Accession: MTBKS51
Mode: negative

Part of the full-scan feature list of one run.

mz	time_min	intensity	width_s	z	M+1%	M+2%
217.861	0.04	1.3e1	3	-	-	-
210.954	0.07	4.1e0	4	-	-	-
387.777	0.07	3.0e0	3	-	-	-
379.777	0.08	3.0e0	6	-	-	-
188.894	0.08	2.0e0	5	-	-	-
128.933	0.08	7.1e0	6	-	-	-
134.989	0.09	1.5e1	3	-	-	-
117.934	0.09	5.1e0	3	-	-	-
262.864	0.10	9.1e0	5	-	-	-
150.921	0.11	6.9e0	4	-	-	-
164.901	0.12	4.1e0	5	-	-	-
453.798	0.12	2.0e0	5	-	-	-
352.855	0.14	9.1e0	4	-	-	-
151.934	0.14	3.0e0	2	-	-	-
144.904	0.15	4.1e0	2	-	-	-
162.985	0.16	1.5e1	5	-	-	-
263.874	0.17	6.1e0	4	-	-	-
116.928	0.18	1.3e1	6	-	-	-
134.865	0.19	4.1e0	5	-	-	-
134.991	0.19	1.4e1	3	-	-	-
115.921	0.19	5.6e0	2	-	-	-
132.870	0.19	2.0e0	4	-	-	-
145.931	0.20	1.2e1	3	-	-	-
142.904	0.20	4.1e0	5	-	-	-
103.948	0.20	2.0e0	6	-	-	-
180.900	0.22	7.1e0	5	-	-	-
146.938	0.23	1.4e1	14	-	-	-
217.854	0.23	1.2e1	4	-	-	-
190.926	0.25	1.8e1	5	-	-	-
145.936	0.25	9.1e0	8	-	-	-
150.914	0.25	6.1e0	4	-	-	-
104.925	0.30	4.1e0	6	-	-	-
250.918	0.30	2.0e0	4	-	-	-
119.000	0.32	9.1e0	4	-	-	-
146.942	0.34	1.7e1	10	-	-	-
129.882	0.35	4.1e0	4	-	-	-
206.976	0.36	2.2e1	4	-	-	-
190.931	0.36	1.6e1	5	-	-	-
162.982	0.36	1.3e1	4	-	-	-
183.015	0.36	2.1e1	8	-	-	-
